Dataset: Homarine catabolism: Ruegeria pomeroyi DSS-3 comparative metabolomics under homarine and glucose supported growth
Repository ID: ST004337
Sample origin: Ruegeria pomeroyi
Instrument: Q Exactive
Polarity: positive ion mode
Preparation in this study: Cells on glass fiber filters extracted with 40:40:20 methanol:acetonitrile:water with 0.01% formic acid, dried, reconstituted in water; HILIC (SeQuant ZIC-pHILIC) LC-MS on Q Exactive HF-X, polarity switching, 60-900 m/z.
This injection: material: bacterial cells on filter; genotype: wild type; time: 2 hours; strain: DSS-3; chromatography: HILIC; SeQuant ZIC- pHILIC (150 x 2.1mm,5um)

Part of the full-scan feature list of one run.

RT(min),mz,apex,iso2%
0.08,121.101,2.6e4,-
0.09,95.019,1.7e5,-
0.09,170.027,1.1e5,-
0.09,101.035,1.0e5,-
0.09,98.061,9.2e4,-
0.09,226.053,7.3e4,-
0.09,230.085,5.9e4,-
0.09,114.030,5.4e4,-
0.09,107.086,5.3e4,-
0.09,257.248,3.1e4,-
0.09,89.060,2.8e4,-
0.12,110.072,1.6e5,-
0.12,115.076,1.5e5,-
0.12,136.022,1.4e5,-
0.12,97.065,1.3e5,-
0.12,391.284,1.3e5,-
0.12,95.086,1.1e5,-
0.12,112.063,1.0e5,-
0.12,83.050,1.0e5,-
0.12,100.087,9.7e4,-
0.12,111.044,8.7e4,-
0.12,139.112,8.0e4,-
0.12,109.102,7.8e4,-
0.12,143.107,7.4e4,-
0.12,127.073,7.0e4,-
0.12,128.046,6.8e4,-
0.12,125.096,6.1e4,-
0.12,129.091,5.3e4,-
0.12,153.091,4.4e4,-
0.12,125.060,4.3e4,-
0.12,169.122,4.3e4,-
0.12,144.066,4.3e4,-
0.12,84.081,3.8e4,-
0.12,171.138,3.7e4,-
0.12,109.065,3.6e4,-
0.12,108.045,3.5e4,-
0.12,151.112,3.4e4,-
0.12,105.070,2.9e4,-
0.12,119.086,2.6e4,-
0.13,89.035,1.4e5,-
0.13,116.107,1.1e5,-
0.13,127.087,9.4e4,-
0.13,101.108,8.9e4,-
0.13,154.134,8.8e4,-
0.13,128.082,7.9e4,-
0.13,103.087,6.5e4,-
0.13,115.087,5.5e4,-
0.13,89.072,5.5e4,-
0.13,142.097,5.2e4,-
0.13,110.060,5.1e4,-
0.13,143.082,4.9e4,-
0.13,112.076,4.5e4,-
0.13,154.098,4.5e4,-
0.13,141.102,4.3e4,-
0.13,153.102,3.7e4,-
0.13,139.050,3.2e4,-
0.13,163.098,2.8e4,-
0.13,447.347,2.8e4,-
0.13,116.082,2.7e4,-
0.13,160.097,2.4e4,-
0.13,128.107,2.3e4,-
0.15,100.051,1.4e5,-
0.15,520.355,1.3e5,-
0.15,88.051,9.7e4,-
0.15,117.066,5.9e4,-
0.15,396.395,5.2e4,-
0.16,130.061,6.5e4,-
0.16,127.062,3.7e4,-
0.16,436.342,3.0e4,-
0.16,268.154,2.4e4,-
0.16,306.181,1.7e4,-
0.18,129.066,1.1e5,-
0.18,102.067,8.7e4,-
0.18,257.153,5.8e4,-
0.18,309.041,1.8e4,-
0.20,91.051,1.6e5,-
0.20,99.067,1.6e4,-
0.22,162.907,1.8e4,-
0.23,428.276,3.9e4,-
0.23,105.045,3.6e4,-
0.23,708.511,2.3e4,-
0.23,169.072,1.7e4,-
0.28,81.053,2.5e4,-
0.28,475.297,1.8e4,-
0.28,133.063,1.7e4,-
0.30,122.060,2.7e4,-
0.31,296.045,6.4e4,-
0.33,144.927,6.1e4,-
0.33,184.889,1.9e4,-
0.34,78.956,2.6e4,-
0.34,107.967,2.6e4,-
0.37,70.066,1.2e5,-
0.37,106.066,2.5e4,-
0.37,304.285,1.9e4,-
0.38,128.954,1.5e5,-
0.38,148.095,1.6e4,-
0.40,91.030,8.9e4,-
0.41,95.025,1.3e5,-
0.41,136.076,6.8e4,-
0.41,133.063,2.0e4,-
0.41,149.117,1.9e4,-
0.45,89.108,3.9e4,-
0.45,256.059,1.5e4,-
0.50,137.107,2.6e4,-
0.51,179.064,1.7e4,-
0.55,420.332,1.7e4,-
0.57,112.112,2.0e4,-
0.58,133.063,2.2e4,-
0.60,140.107,1.7e4,-
0.63,191.128,2.0e4,-
0.63,150.091,2.0e4,-
0.65,91.055,2.7e4,-
0.70,212.033,1.8e4,-
0.72,279.159,2.2e4,-
0.72,185.128,1.7e4,-
0.73,133.064,2.4e4,-
0.73,130.065,1.9e4,-
0.77,88.113,3.0e4,-
0.79,400.244,2.4e4,-
0.80,199.181,1.8e4,-
0.85,84.064,1.1e5,-
0.85,198.149,3.7e4,-
0.87,127.074,4.6e4,-
0.87,538.164,1.8e4,-
0.88,133.063,2.4e4,-
0.90,197.129,1.6e4,-
0.92,175.123,6.9e4,-
0.92,195.123,3.0e4,-
0.92,394.353,1.6e4,-
0.93,169.122,1.6e4,-
0.95,329.280,2.5e4,-
0.95,104.037,2.5e4,-
0.96,133.063,1.5e4,-
0.98,72.082,1.7e5,-
0.98,112.062,5.8e4,-
0.98,336.326,3.6e4,-
0.98,192.175,2.3e4,-
0.98,120.081,1.7e4,-
1.00,100.113,1.2e5,-
1.01,69.045,3.4e4,-
1.01,139.018,2.7e4,-
1.01,228.232,2.1e4,-
1.03,161.096,4.8e4,-
1.03,212.075,3.2e4,-
1.03,120.056,1.8e4,-
1.05,134.097,2.4e4,-
1.05,319.055,1.7e4,-
1.06,180.159,5.3e4,-
1.06,250.988,3.4e4,-
1.06,224.165,1.6e4,-
1.08,198.185,3.3e4,-
1.08,247.165,1.6e4,-
1.09,316.188,4.4e4,-
1.09,313.143,2.8e4,-
1.09,172.097,1.6e4,-
1.09,277.095,1.6e4,-
1.13,230.248,5.3e4,-
1.13,234.185,2.4e4,-
1.13,163.075,2.3e4,-
1.13,137.082,1.5e4,-
1.16,125.107,4.0e4,-
1.16,226.159,3.6e4,-
1.16,229.199,2.1e4,-
1.16,222.113,1.7e4,-
1.17,400.887,2.7e4,-
1.19,274.274,6.1e4,-
1.19,124.087,3.9e4,-
1.19,156.102,3.7e4,-
1.19,151.131,3.4e4,-
1.20,541.291,8.6e4,-
1.20,137.115,4.7e4,-
1.20,136.076,4.7e4,-
1.22,453.238,1.1e5,-
1.22,357.215,8.5e4,-
1.22,713.341,7.4e4,-
1.22,294.206,5.9e4,-
1.22,426.216,5.3e4,-
1.22,152.047,4.2e4,-
1.23,672.490,1.4e5,-
1.23,482.333,1.4e5,-
1.23,512.344,6.7e4,-
1.23,107.061,4.8e4,-
1.25,551.270,1.5e5,-
1.25,542.390,1.4e5,-
1.25,599.390,1.0e5,-
1.25,589.225,8.6e4,-
1.25,600.430,7.3e4,-
1.25,402.265,7.1e4,-
1.25,170.118,6.8e4,-
1.25,540.374,6.7e4,-
1.25,888.444,6.3e4,-
1.25,113.046,5.6e4,-
1.26,528.374,1.5e5,-
1.26,732.546,1.4e5,-
1.26,564.790,9.5e4,-
1.26,681.345,9.5e4,-
1.26,668.348,6.3e4,-
1.26,554.176,6.0e4,-
1.26,730.531,6.0e4,-
1.26,554.388,5.7e4,-
1.26,62.983,5.1e4,-
1.28,658.290,1.2e5,-
1.28,694.327,1.0e5,-
1.28,596.291,8.8e4,-
1.28,588.315,8.3e4,-
1.28,571.834,8.2e4,-
1.28,504.336,7.7e4,-
1.28,772.396,7.2e4,-
1.28,526.359,6.5e4,-
1.28,462.324,6.3e4,-
1.28,460.253,5.8e4,-
1.28,504.243,5.4e4,-
1.30,468.317,1.6e5,-
1.30,506.350,1.1e5,-
1.30,446.292,1.0e5,-
1.30,334.178,9.2e4,-
1.30,536.268,7.6e4,-
1.30,176.139,6.1e4,-
1.31,602.302,1.1e5,-
1.31,656.349,1.0e5,-
1.31,60.058,1.0e5,-
1.33,587.310,1.7e5,-
1.33,420.223,1.5e5,-
1.33,508.239,1.2e5,-
1.33,398.301,1.0e5,-
1.33,458.254,7.9e4,-
1.33,278.186,7.8e4,-
1.33,105.045,7.0e4,-
1.33,394.221,6.7e4,-
1.34,597.330,1.7e5,-
1.34,557.300,1.3e5,-
1.34,454.302,1.3e5,-
1.34,444.223,1.1e5,-
1.34,93.041,7.7e4,-
1.34,226.876,7.2e4,-
1.34,144.928,5.7e4,-
1.36,473.264,1.2e5,-
1.36,496.348,1.2e5,-
1.36,404.282,9.8e4,-
1.36,397.147,9.3e4,-
1.36,481.247,7.2e4,-
1.36,536.165,7.0e4,-
1.36,555.312,6.9e4,-
1.36,420.238,6.9e4,-
1.36,330.227,6.6e4,-
1.37,366.285,1.6e5,-
1.37,456.317,1.6e5,-
1.37,614.300,1.3e5,-
1.37,448.308,1.3e5,-
1.37,424.326,9.6e4,-
1.37,470.224,9.6e4,-
1.39,526.276,9.7e4,-
1.39,340.259,9.4e4,-
1.39,434.221,8.4e4,-
1.39,332.222,8.2e4,-
1.39,390.266,8.1e4,-
1.39,486.364,6.8e4,-
1.39,343.296,6.3e4,-
1.39,227.200,6.2e4,-
1.39,334.201,6.2e4,-
1.39,366.228,6.1e4,-
1.40,298.201,1.3e5,-
1.40,415.211,9.7e4,-
1.40,630.296,9.1e4,-
1.40,319.190,6.3e4,-
1.40,292.191,6.0e4,-
1.42,628.281,1.6e5,-
1.42,91.030,1.3e5,-
1.42,600.285,1.0e5,-
1.42,349.205,9.7e4,-
1.42,360.238,8.5e4,-
1.42,275.128,8.3e4,-
1.42,516.374,8.1e4,-
1.42,287.200,6.8e4,-
1.42,103.087,6.0e4,-
1.42,315.196,5.8e4,-
1.42,306.206,5.6e4,-
1.42,125.108,5.6e4,-
1.42,333.206,5.0e4,-
1.42,340.212,4.9e4,-
1.43,382.171,1.4e5,-
1.43,348.216,1.2e5,-
1.43,271.169,8.8e4,-
1.43,248.195,7.4e4,-
1.43,279.196,6.6e4,-
1.43,303.159,6.4e4,-
1.43,285.148,5.8e4,-
1.43,102.067,5.6e4,-
1.45,301.180,1.1e5,-
1.45,318.207,6.3e4,-
1.45,322.201,6.3e4,-
1.45,354.228,5.3e4,-
1.45,496.293,5.1e4,-
1.45,309.137,5.1e4,-
1.45,317.175,5.0e4,-
1.45,323.225,4.2e4,-
1.46,159.065,1.7e5,-
1.46,325.126,1.6e5,-
1.46,396.259,1.2e5,-
1.46,425.311,1.2e5,-
1.46,366.202,9.6e4,-
1.46,367.253,8.2e4,-
1.46,350.232,8.2e4,-
1.46,75.100,7.5e4,-
1.46,629.283,6.6e4,-
1.46,330.191,5.8e4,-
1.46,273.185,5.6e4,-
1.46,110.072,5.3e4,-
1.48,570.277,1.6e5,-
1.48,589.289,1.4e5,-
1.48,84.064,1.4e5,-
1.48,532.260,1.3e5,-
1.48,426.233,1.0e5,-
1.48,336.202,9.5e4,-
1.48,350.196,6.1e4,-
1.48,582.277,5.2e4,-
1.48,231.122,4.8e4,-
1.48,293.175,4.2e4,-
1.49,177.055,1.3e5,-
1.49,458.333,1.2e5,-
1.49,223.096,1.1e5,-
1.49,336.217,9.9e4,-
1.49,223.169,8.6e4,-
1.49,376.214,8.4e4,-
1.49,315.159,8.2e4,-
1.49,285.185,8.1e4,-
1.49,275.164,8.0e4,-
1.49,299.164,8.0e4,-
1.49,233.175,7.9e4,-
1.49,428.286,7.7e4,-
1.49,406.207,7.7e4,-
1.49,294.206,7.7e4,-
1.49,330.207,7.4e4,-
1.49,291.195,6.9e4,-
1.49,251.164,6.3e4,-
1.49,279.159,6.1e4,-
1.49,424.218,5.8e4,-
1.49,85.065,4.9e4,-
1.49,82.053,4.8e4,-
1.49,237.148,4.6e4,-
1.49,352.246,4.1e4,-
1.51,81.045,1.6e5,-
1.51,289.201,1.4e5,-
1.51,366.176,1.3e5,-
1.51,300.217,1.3e5,-
1.51,310.165,1.0e5,-
1.51,287.164,7.9e4,-
1.51,340.186,7.5e4,-
1.51,255.159,6.7e4,-
1.51,139.123,5.5e4,-
1.51,242.211,5.5e4,-
1.51,412.255,3.8e4,-
1.53,400.291,1.6e5,-
1.53,378.212,1.0e5,-
1.53,91.055,9.5e4,-
1.53,258.206,9.0e4,-
1.53,237.185,8.2e4,-
1.53,294.142,7.9e4,-
1.53,398.239,7.8e4,-
1.53,472.312,7.6e4,-
1.53,370.244,7.3e4,-
1.53,264.171,6.5e4,-
1.53,233.117,6.2e4,-
1.53,528.265,6.1e4,-
1.53,207.138,5.7e4,-
1.53,267.195,5.4e4,-
1.53,261.149,4.5e4,-
1.53,291.216,3.9e4,-
1.54,290.160,1.6e5,-
1.54,213.149,1.4e5,-
1.54,265.104,1.3e5,-
1.54,266.196,1.0e5,-
1.54,303.195,9.7e4,-
1.54,452.213,8.4e4,-
1.54,384.259,8.2e4,-
1.54,332.186,8.2e4,-
1.54,291.144,8.0e4,-
1.54,323.178,7.9e4,-
1.54,428.322,7.9e4,-
1.54,369.268,7.5e4,-
1.54,471.263,7.2e4,-
1.54,264.181,6.9e4,-
1.54,137.116,6.8e4,-
1.54,216.160,6.5e4,-
1.54,474.327,6.4e4,-
1.54,313.143,6.3e4,-
1.54,370.280,5.7e4,-
1.54,307.154,5.0e4,-
1.54,482.223,4.8e4,-
1.56,396.223,1.6e5,-
1.56,123.081,1.1e5,-
1.56,289.180,7.5e4,-
1.56,305.211,7.2e4,-
1.56,430.301,6.6e4,-
1.56,356.264,6.0e4,-
1.56,440.212,5.9e4,-
1.56,191.164,5.9e4,-
1.56,259.133,5.1e4,-
1.56,404.244,4.4e4,-
1.57,310.222,1.4e5,-
